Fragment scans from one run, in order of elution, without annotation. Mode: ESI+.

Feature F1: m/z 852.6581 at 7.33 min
184.073:119 794.605:999 852.653:196

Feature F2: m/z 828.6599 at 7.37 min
184.073:135 770.604:999 828.650:232

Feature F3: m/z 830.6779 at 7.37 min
184.073:152 772.618:999 830.668:254

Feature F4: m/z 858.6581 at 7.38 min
184.073:108 800.614:999 858.664:175

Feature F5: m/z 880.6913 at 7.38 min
184.073:102 822.633:999 880.687:137

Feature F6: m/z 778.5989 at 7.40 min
294.316:36 307.301:41 361.276:106 387.291:999 389.306:53 392.293:421 418.310:77 510.300:75 637.555:445 720.566:39 760.570:39

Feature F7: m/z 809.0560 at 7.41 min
125.002:33 184.073:999 185.074:59 624.559:91 625.504:98 625.571:613 650.585:75 655.578:80 668.578:36 748.547:46 748.577:51 749.563:989 750.538:93 750.599:50 762.590:56 762.617:113 774.578:54 788.612:554 789.598:62 789.622:158 796.610:77

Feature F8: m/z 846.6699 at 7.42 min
184.074:117 788.615:999 846.660:187

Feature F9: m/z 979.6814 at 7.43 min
184.074:142 785.654:999 979.685:199

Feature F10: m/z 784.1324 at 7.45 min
146.983:62 184.074:999 185.078:47 579.530:129 601.521:227 603.585:62 724.556:57 725.503:340 762.600:564 764.601:35 765.641:99 766.635:50

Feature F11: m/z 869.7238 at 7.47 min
184.074:175 811.667:999 869.721:152

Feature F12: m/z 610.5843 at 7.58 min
59.062:123 221.083:117 267.000:89 281.053:119 285.008:35 311.259:750 313.278:31 326.970:35 339.290:657 355.071:577 356.076:65 400.992:69 415.035:67 575.500:999 593.506:106 610.582:764

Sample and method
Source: Homo sapiens
Material: fasted plasma
Clinical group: healthy control
Method: positive mode QTOF
Title: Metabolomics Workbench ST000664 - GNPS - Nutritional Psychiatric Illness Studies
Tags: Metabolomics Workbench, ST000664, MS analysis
